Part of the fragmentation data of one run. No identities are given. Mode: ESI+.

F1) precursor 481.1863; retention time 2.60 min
mz	122.035	137.059	138.062	167.069	177.069	193.062	194.072	196.090	234.065	237.088	238.064	239.071	253.083	265.084	267.157	284.098	285.110	297.109	298.117	302.077	309.113	315.121	316.124	317.126	327.123	339.119	451.170	463.174
rel_int	5	100	6	5	6	7	14	6	6	11	5	5	6	7	5	7	11	24	5	7	10	78	32	7	9	5	13	7

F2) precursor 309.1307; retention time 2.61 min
mz	95.049	116.074	121.103	131.097	133.101	182.056	185.088	192.957	195.069	195.097	201.109	202.070	207.138	209.149	212.054	231.051	234.080	253.126	255.111	256.089	267.164	275.095	279.118	293.166	294.206	307.115	307.151	309.130
rel_int	10	8	8	7	10	10	7	7	8	8	17	10	7	8	8	8	9	8	8	10	7	8	8	7	8	14	14	100

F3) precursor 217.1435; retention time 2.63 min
mz	93.982	95.085	105.037	107.081	110.978	119.056	119.088	125.060	125.095	135.053	139.070	143.103	154.042	159.100	171.134	175.057	177.014	179.101	183.099	187.078	197.018	198.018	199.064	199.091	205.090	215.086	215.216	217.142
rel_int	6	11	8	9	8	6	6	7	23	7	7	11	6	10	8	7	7	7	9	11	6	9	7	9	8	9	6	100

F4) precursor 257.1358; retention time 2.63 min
mz	95.047	106.070	111.078	112.078	113.059	119.082	127.074	139.070	139.110	142.047	142.083	145.096	151.111	159.110	160.057	167.105	169.026	169.121	173.099	187.062	189.093	191.109	195.100	213.069	221.156	225.103	233.035	257.135
rel_int	5	4	7	4	5	5	6	8	4	4	5	5	5	4	5	5	5	5	5	4	5	5	8	5	9	5	4	100

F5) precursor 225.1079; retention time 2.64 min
mz	99.042	105.033	105.068	107.085	109.063	121.102	125.095	127.075	127.136	132.977	139.051	139.115	155.063	170.014	191.105	191.143	202.062	204.069	205.129	207.098	207.139	208.097	209.077	209.153	215.062	223.095	223.134	225.108
rel_int	14	11	11	8	8	11	8	13	8	8	9	8	9	8	8	10	9	10	9	12	15	15	20	26	9	20	8	100

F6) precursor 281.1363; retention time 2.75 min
mz	91.052	115.059	119.044	121.025	125.065	139.070	149.029	149.092	150.057	159.073	165.090	167.118	175.037	180.077	181.061	182.028	183.099	205.123	207.061	222.086	223.088	237.104	243.096	264.150	265.140	266.152	279.119	281.133
rel_int	8	5	5	4	5	6	5	4	4	4	15	5	5	5	4	4	11	4	11	5	7	5	5	5	13	5	8	100

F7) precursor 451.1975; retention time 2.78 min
mz	109.061	121.026	137.058	147.042	149.060	155.069	167.069	175.075	176.081	181.084	187.073	193.087	209.077	211.072	229.103	251.065	277.111	301.115	315.124	329.136	330.143	345.130	346.140	347.147	348.152	349.159	421.186	422.186
rel_int	8	8	8	8	7	7	18	11	7	7	8	11	7	7	9	9	7	8	11	23	8	7	10	100	18	11	63	16

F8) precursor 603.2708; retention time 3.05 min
mz	163.038	165.020	181.050	183.029	191.035	193.086	209.047	210.054	211.048	211.093	227.058	228.060	245.068	246.071	263.078	263.147	264.080	307.146	365.134	395.081	401.154	413.186	415.163	416.165	417.171	419.159	433.177	435.185
rel_int	2	2	2	3	4	1	18	4	2	2	36	3	32	5	21	1	2	1	3	2	1	2	100	16	4	2	2	1

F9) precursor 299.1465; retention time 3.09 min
mz	95.051	105.034	107.049	123.044	127.051	133.063	139.065	145.067	156.056	160.070	165.066	165.094	167.106	177.090	178.058	182.076	183.103	185.115	187.109	212.097	215.061	221.142	248.071	249.144	257.245	265.149	267.158	299.143
rel_int	6	14	46	14	6	17	7	6	8	6	9	7	10	62	6	7	7	9	15	6	10	8	7	13	13	9	23	100

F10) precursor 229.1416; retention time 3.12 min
mz	107.047	109.062	109.101	111.043	123.079	125.016	125.105	127.076	141.091	145.100	145.924	146.101	151.108	152.080	153.127	155.105	163.108	165.092	169.117	173.097	173.113	173.132	181.124	191.104	193.122	209.065	218.107	229.140
rel_int	12	7	15	6	7	6	4	5	10	8	11	6	6	4	5	5	9	5	6	6	5	8	12	6	6	7	5	100

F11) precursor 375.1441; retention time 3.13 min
mz	105.026	111.110	127.036	137.056	155.106	173.092	177.091	189.085	193.130	211.093	229.290	247.092	253.085	268.078	311.180	316.060	321.117	321.173	323.215	328.088	337.092	347.070	348.115	355.117	356.203	357.132	373.180	375.142
rel_int	8	9	8	8	8	12	11	8	10	9	8	8	15	8	8	8	9	10	9	8	8	8	12	8	9	19	100	20

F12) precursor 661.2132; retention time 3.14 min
mz	109.059	110.033	138.066	149.059	151.036	167.066	171.063	177.054	181.048	182.050	199.060	209.078	273.111	301.105	313.093	319.114	319.148	321.132	325.092	335.144	341.147	343.102	344.108	365.133	367.209	377.202	383.195	403.136
rel_int	9	10	8	11	14	11	12	19	100	14	16	9	9	21	9	52	14	9	19	9	11	32	9	30	9	9	9	16

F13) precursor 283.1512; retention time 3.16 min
mz	121.024	123.118	143.058	149.098	153.025	153.064	153.091	161.056	165.067	167.141	181.060	182.071	187.113	193.063	203.063	210.068	211.131	221.057	222.065	225.086	247.139	251.127	253.084	254.086	267.167	269.135	281.134	283.150
rel_int	4	3	3	3	4	5	3	6	9	4	5	6	4	5	4	5	3	5	6	6	3	11	43	8	3	4	5	100

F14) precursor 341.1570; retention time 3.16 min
mz	105.031	105.067	121.106	131.056	133.059	137.096	140.045	141.115	163.074	165.035	173.079	177.113	181.049	182.054	205.123	205.154	209.008	245.149	249.098	260.110	267.091	317.277	323.137	326.087	339.110	339.175	339.654	341.154
rel_int	31	9	6	11	5	8	11	5	100	5	5	6	31	7	6	5	5	5	6	5	10	5	6	6	13	15	6	26

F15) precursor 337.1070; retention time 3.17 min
mz	107.048	129.047	139.072	146.092	157.066	165.063	216.071	217.127	219.145	236.083	237.081	238.192	240.996	258.083	263.114	265.178	267.083	270.086	275.161	283.147	285.151	295.059	313.046	323.215	325.102	335.140	335.180	337.103
rel_int	4	4	5	5	4	5	4	5	4	4	5	4	4	5	4	4	6	4	4	4	4	4	4	4	4	5	43	100

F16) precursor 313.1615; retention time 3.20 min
mz	105.032	128.059	132.064	135.077	142.080	149.057	149.096	150.064	151.038	152.146	153.050	177.089	181.046	182.046	189.067	201.162	211.068	237.090	238.089	241.104	275.039	283.021	283.046	293.206	295.133	301.065	311.170	313.162
rel_int	30	14	15	7	11	100	7	9	16	8	11	12	11	9	9	9	14	15	10	9	8	10	15	9	22	8	11	35

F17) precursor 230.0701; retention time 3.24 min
mz	105.033	106.039	107.038	109.064	111.081	116.997	123.046	128.961	148.914	149.059	150.061	151.066	152.117	157.073	160.991	169.116	179.000	197.008	207.023	207.051	209.072	211.095	212.099	213.106	213.162	215.023	221.085	230.068
rel_int	33	6	2	2	2	3	2	2	3	100	13	2	2	2	4	2	4	2	2	2	3	48	16	3	5	5	2	34

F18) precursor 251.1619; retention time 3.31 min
mz	98.104	99.043	125.056	129.054	134.070	135.080	136.942	137.131	139.106	144.035	145.101	157.105	173.098	179.145	190.073	191.099	192.137	195.030	204.110	204.180	207.084	207.109	228.096	229.077	237.934	249.069	249.145	251.159
rel_int	3	3	3	3	2	5	2	2	3	2	5	2	3	3	3	3	3	3	3	3	7	3	3	3	3	3	7	100

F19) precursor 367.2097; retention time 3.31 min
mz	105.030	121.062	125.058	133.104	153.058	167.068	167.089	170.116	185.112	186.095	205.127	209.061	217.091	219.120	223.133	247.177	251.124	252.130	285.135	291.153	293.132	309.165	347.173	349.201	351.214	365.135	365.192	367.209
rel_int	3	3	3	3	3	5	3	3	4	3	5	3	3	3	4	3	24	4	3	4	5	16	4	4	4	100	14	66

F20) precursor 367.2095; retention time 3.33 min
mz	109.063	135.080	151.079	185.111	196.982	207.101	217.083	220.083	221.133	235.124	247.083	249.148	251.124	252.131	259.075	265.175	266.121	267.163	271.100	277.066	291.154	293.134	300.676	309.169	349.182	365.134	365.189	367.208
rel_int	3	3	3	6	3	3	3	3	3	3	3	4	24	4	3	4	3	3	3	3	3	6	3	14	4	100	18	80

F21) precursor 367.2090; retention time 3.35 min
mz	140.045	144.972	151.037	153.094	165.068	183.102	185.114	189.068	205.128	209.074	239.141	247.075	251.123	257.162	263.171	265.144	293.135	304.161	309.164	310.167	327.076	329.136	349.196	351.115	365.134	365.193	365.273	367.205
rel_int	3	2	3	3	3	2	5	3	3	3	3	3	10	3	3	4	5	3	8	3	3	3	6	3	100	18	3	41

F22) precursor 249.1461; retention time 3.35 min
mz	97.061	105.033	109.059	111.080	119.089	120.023	120.086	125.131	129.072	144.070	160.052	173.124	175.044	182.087	188.148	201.111	202.101	206.098	208.069	209.074	213.101	214.073	216.144	217.051	219.030	247.089	247.124	249.146
rel_int	7	9	6	6	6	6	6	5	7	6	6	6	6	6	7	8	6	6	7	7	7	6	6	9	7	6	10	100

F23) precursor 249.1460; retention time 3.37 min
mz	93.065	112.924	115.075	125.094	128.063	141.070	143.051	143.070	144.080	147.117	160.987	173.040	176.080	181.028	185.131	190.059	191.059	191.097	197.015	199.074	203.146	205.080	210.038	214.075	229.052	230.148	231.046	249.143
rel_int	6	6	7	6	8	7	7	15	7	12	7	6	8	6	7	7	6	6	8	6	7	6	9	13	6	7	7	100

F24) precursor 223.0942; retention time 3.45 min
mz	99.006	101.032	105.028	109.059	115.048	117.993	123.043	127.069	133.101	137.092	141.089	151.074	157.103	161.055	171.079	179.057	179.108	183.070	188.085	197.010	200.972	203.069	205.084	205.122	207.138	208.215	213.051	223.092
rel_int	2	3	3	2	3	3	3	3	7	3	3	4	3	3	3	3	4	3	3	3	4	3	3	4	6	3	3	100

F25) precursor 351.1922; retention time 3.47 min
mz	104.103	108.020	111.043	114.097	121.029	125.065	133.100	147.076	151.095	154.117	167.108	171.061	181.128	182.140	183.099	184.107	207.095	218.130	221.080	225.111	248.118	253.154	265.117	293.173	317.245	318.142	349.163	349.198
rel_int	31	36	43	33	60	37	33	33	44	73	36	91	39	39	31	33	31	69	33	100	33	39	37	37	34	33	79	100

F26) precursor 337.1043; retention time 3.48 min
mz	93.045	109.099	123.076	127.038	135.078	139.032	149.053	151.110	156.051	157.016	181.010	181.114	185.078	192.071	192.104	209.042	218.074	223.130	249.143	260.075	275.089	285.192	298.078	304.199	319.220	321.163	335.179	337.103
rel_int	3	4	3	3	4	4	3	3	4	3	3	4	6	3	4	3	4	4	4	4	4	4	3	4	5	3	18	100

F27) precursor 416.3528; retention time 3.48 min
mz	93.068	103.051	105.067	107.048	132.054	146.063	149.016	164.112	167.063	181.083	193.082	208.080	235.092	241.137	246.124	259.146	261.174	273.170	279.103	280.220	284.044	295.220	304.145	325.130	371.160	379.253	398.273	416.348
rel_int	6	11	7	8	6	6	6	6	11	6	6	6	6	6	6	7	6	7	6	6	6	6	6	6	7	10	7	100

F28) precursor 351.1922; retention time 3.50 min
mz	107.046	112.015	121.060	121.103	127.040	127.076	145.017	154.124	155.102	161.095	171.068	181.132	182.068	184.069	197.135	204.104	215.081	221.074	227.031	237.116	272.103	275.128	308.192	315.161	324.138	333.202	349.160	349.198
rel_int	12	13	14	14	13	13	12	13	21	21	19	27	16	12	14	14	13	12	13	13	15	13	12	14	12	20	32	100

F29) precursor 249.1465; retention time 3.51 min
mz	91.052	100.928	105.003	119.086	123.087	127.069	133.098	139.068	155.103	164.084	167.165	174.075	186.068	189.089	191.102	193.037	193.133	205.077	207.046	207.141	208.109	211.094	213.135	216.083	233.071	236.128	247.087	249.145
rel_int	6	6	7	6	6	7	7	6	6	6	6	7	7	11	8	6	6	7	7	9	9	6	6	7	7	6	8	100

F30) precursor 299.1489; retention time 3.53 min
mz	105.032	107.081	109.061	109.101	111.078	112.991	118.964	123.043	128.055	133.064	133.084	149.057	150.063	152.078	172.048	177.089	189.126	195.150	203.080	208.120	222.090	229.082	239.240	252.146	257.245	265.141	275.259	280.137
rel_int	22	8	8	8	8	9	10	35	8	8	13	100	8	8	8	64	8	10	9	9	8	10	13	8	29	18	12	8

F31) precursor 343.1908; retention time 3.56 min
mz	105.033	107.086	111.083	125.097	129.074	143.106	153.094	154.076	154.097	163.074	164.076	165.066	169.051	173.092	178.921	181.046	213.153	216.036	218.083	251.090	267.170	271.162	279.110	291.191	301.131	305.161	307.180	325.093
rel_int	31	8	4	4	4	4	4	4	4	100	17	4	4	4	4	11	5	5	5	5	5	8	5	9	5	4	9	7

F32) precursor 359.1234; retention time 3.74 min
mz	95.047	105.032	106.040	117.976	121.062	127.075	153.090	163.074	164.077	167.108	177.054	177.094	191.136	240.075	248.128	285.114	302.060	305.061	307.234	321.101	325.210	327.125	329.100	333.134	336.100	343.160	357.126	359.121
rel_int	3	18	2	2	3	3	2	89	10	3	2	3	2	2	2	2	2	3	2	3	3	3	12	4	4	2	3	100

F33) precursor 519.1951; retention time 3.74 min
mz	128.062	133.078	133.103	153.049	167.072	171.121	178.056	199.072	207.041	215.023	217.072	221.147	226.065	231.048	277.180	295.151	321.107	321.135	337.101	338.115	339.119	357.131	362.127	375.185	417.132	460.140	503.177	519.193
rel_int	6	5	6	6	5	6	5	7	6	5	6	5	8	6	6	6	12	5	7	6	6	6	5	5	6	6	9	100

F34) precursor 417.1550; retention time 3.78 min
mz	103.053	109.061	115.054	141.065	146.070	148.048	161.062	163.074	167.068	181.047	187.076	191.070	193.077	209.114	217.081	219.100	225.077	233.079	235.090	263.116	282.101	313.109	355.118	383.213	385.120	387.130	401.214	417.157
rel_int	28	13	15	13	11	15	12	15	13	51	11	100	15	15	12	21	24	19	15	15	10	11	16	12	20	13	16	13

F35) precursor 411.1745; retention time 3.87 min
mz	105.032	117.000	160.988	179.000	195.100	197.009	201.038	214.074	215.021	217.082	218.086	219.085	223.078	224.081	225.074	232.085	233.082	269.038	287.048	305.058	307.110	311.121	312.124	313.111	359.101	373.092	373.220	374.224
rel_int	3	1	2	2	1	2	2	2	1	100	14	3	16	2	2	4	1	2	5	2	1	10	3	2	1	3	2	2

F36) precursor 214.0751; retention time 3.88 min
mz	105.032	106.035	114.061	121.040	123.043	135.110	137.096	149.060	150.064	151.057	161.138	163.146	167.067	173.088	176.114	176.150	177.090	178.095	178.999	193.158	194.157	195.099	195.134	196.102	197.015	197.149	208.115	212.109
rel_int	100	21	17	12	30	13	10	13	10	10	12	14	10	13	9	20	30	13	14	10	9	95	9	60	11	11	12	11

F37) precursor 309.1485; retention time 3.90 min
mz	105.033	106.038	117.000	128.063	133.063	135.079	137.059	160.990	161.059	178.074	185.094	197.009	201.112	214.077	215.028	223.079	229.084	232.084	235.070	251.058	255.095	269.069	270.071	274.173	277.121	301.036	307.187	309.148
rel_int	26	6	29	10	5	8	9	13	8	7	12	14	9	9	6	100	9	21	9	18	7	18	9	8	7	6	11	32

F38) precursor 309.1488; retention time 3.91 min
mz	105.033	117.000	143.111	160.989	161.997	167.109	178.997	192.077	196.056	197.008	201.113	205.059	209.162	214.071	215.020	223.078	223.132	232.084	233.046	251.059	252.061	269.070	270.072	274.168	287.074	301.044	307.148	307.186
rel_int	27	18	6	10	7	8	21	6	28	19	10	14	6	18	11	100	6	19	8	16	7	34	6	7	8	6	6	21

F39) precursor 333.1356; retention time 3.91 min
mz	105.032	106.033	133.066	134.089	141.075	149.058	150.064	151.062	159.063	165.094	206.084	210.117	215.050	216.106	225.115	236.086	239.969	245.093	251.166	258.158	272.162	273.088	299.198	305.146	315.119	316.120	317.144	331.151
rel_int	14	9	6	6	7	100	14	6	7	6	6	13	9	7	6	29	8	10	8	6	9	7	9	6	13	7	9	8

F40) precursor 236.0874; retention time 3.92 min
mz	98.063	101.060	105.033	105.071	106.039	115.002	116.997	123.083	151.916	160.989	163.074	163.113	173.153	179.000	196.058	197.010	198.055	214.078	215.024	217.083	217.124	218.097	223.079	224.075	225.077	230.082	232.085	234.077
rel_int	7	7	57	7	8	7	7	7	7	16	86	8	8	33	16	34	10	17	17	13	7	9	100	9	15	8	33	19

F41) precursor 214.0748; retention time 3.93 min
mz	91.050	101.057	105.032	106.035	111.042	113.059	123.040	129.053	141.063	141.096	145.099	147.067	150.062	155.103	176.148	177.091	179.004	179.098	186.136	195.101	195.134	196.101	197.116	198.058	199.091	202.082	206.089	212.086
rel_int	12	21	100	18	23	11	14	31	10	10	10	12	28	10	10	25	16	13	11	85	27	35	27	12	10	12	11	14

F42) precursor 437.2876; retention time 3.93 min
mz	141.165	159.103	175.070	187.062	189.088	193.081	197.110	201.164	211.028	215.052	227.130	235.128	236.168	237.110	258.932	273.111	282.081	320.099	329.183	335.217	340.109	341.151	350.132	353.193	377.202	435.230	435.261	437.286
rel_int	5	6	6	6	5	7	6	6	6	6	8	7	6	6	6	6	7	7	6	10	11	6	6	7	6	29	21	100

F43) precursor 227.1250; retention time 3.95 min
mz	105.034	107.086	107.875	110.104	111.047	119.086	123.080	127.079	145.981	149.058	150.061	150.096	152.107	167.103	171.089	173.014	183.134	186.953	193.120	193.161	195.044	207.135	209.149	215.082	216.086	217.069	225.151	227.124
rel_int	8	5	3	3	3	3	3	3	3	11	3	3	3	3	3	3	3	3	4	3	3	3	7	3	3	3	4	100

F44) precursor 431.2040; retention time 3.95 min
mz	103.076	105.033	161.093	173.019	177.089	187.067	193.153	199.065	203.977	215.124	217.082	218.088	227.122	229.071	236.086	237.108	238.110	245.132	255.119	295.093	305.053	357.093	359.100	359.249	413.151	415.231	429.174	429.270
rel_int	3	5	5	3	4	3	4	3	3	5	14	3	5	3	8	100	8	3	5	4	4	3	4	4	5	4	3	4

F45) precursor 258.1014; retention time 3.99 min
mz	105.032	106.035	107.038	135.039	160.990	163.074	164.078	179.000	183.100	197.010	198.017	215.020	217.079	236.087	239.126	240.130	245.093	249.092	258.099
rel_int	37	3	1	1	2	100	13	4	1	2	1	3	2	4	29	7	3	1	38

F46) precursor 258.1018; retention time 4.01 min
mz	101.054	105.008	105.033	112.989	129.047	133.098	143.070	143.096	160.988	163.073	164.078	165.082	178.996	188.075	197.011	209.071	215.125	215.181	217.084	218.085	223.077	225.073	236.086	238.122	239.126	240.128	245.090	258.099
rel_int	2	2	45	2	2	2	2	2	3	100	19	3	3	2	5	3	4	2	3	3	2	2	5	2	30	9	2	29

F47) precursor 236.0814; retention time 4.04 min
mz	100.992	105.032	111.044	115.004	117.090	123.044	139.005	145.016	155.069	157.051	157.103	160.988	162.213	163.029	163.074	169.054	178.072	179.002	184.076	185.069	193.075	196.059	197.009	215.020	219.146	223.079	236.080
rel_int	1	29	1	2	12	2	1	2	4	2	1	2	1	2	100	1	1	2	1	1	2	1	4	3	2	3	28

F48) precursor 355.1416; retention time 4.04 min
mz	133.051	145.017	155.068	160.987	178.998	181.056	191.057	197.011	215.018	229.075	236.079	237.083	247.055	251.077	255.048	258.100	259.098	260.092	261.133	273.064	277.069	291.078	295.081	323.176	337.196	339.240	353.195	355.141
rel_int	2	4	10	3	5	4	2	4	2	2	100	7	2	2	2	34	3	5	4	10	2	4	2	2	3	3	4	6

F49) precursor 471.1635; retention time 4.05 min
mz	105.032	137.061	150.064	167.111	175.107	183.118	207.135	223.139	225.133	229.106	233.081	233.111	236.081	239.126	261.108	297.062	297.105	298.127	315.068	317.129	327.098	350.161	354.158	355.671	389.295	419.279	468.264	471.160
rel_int	13	7	6	7	6	6	7	7	6	6	24	9	6	6	49	15	6	6	7	10	6	11	8	8	6	6	8	100

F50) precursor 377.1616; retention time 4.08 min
mz	105.036	106.034	141.110	160.990	179.000	183.105	189.137	197.011	215.019	217.086	227.064	232.077	257.096	257.947	258.100	259.104	260.093	262.100	277.076	280.125	295.084	296.090	313.092	352.059	359.262	375.187	375.217	375.251
rel_int	5	9	6	8	10	7	5	11	8	5	5	5	5	5	100	6	6	5	13	6	20	6	5	5	8	5	10	8

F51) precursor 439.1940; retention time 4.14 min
mz	91.054	113.101	125.095	140.080	165.094	183.169	184.026	202.130	211.097	219.062	225.118	233.187	243.105	243.211	295.137	322.148	344.191	362.195	377.156	401.287	404.191	423.241	436.233	436.276	437.179	437.245	437.292	439.194
rel_int	7	7	7	6	7	7	6	7	6	7	7	7	7	7	6	7	7	6	9	6	7	7	7	20	32	19	8	100

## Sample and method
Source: Homo sapiens
Mass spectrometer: maXis
Material: skin swab
Data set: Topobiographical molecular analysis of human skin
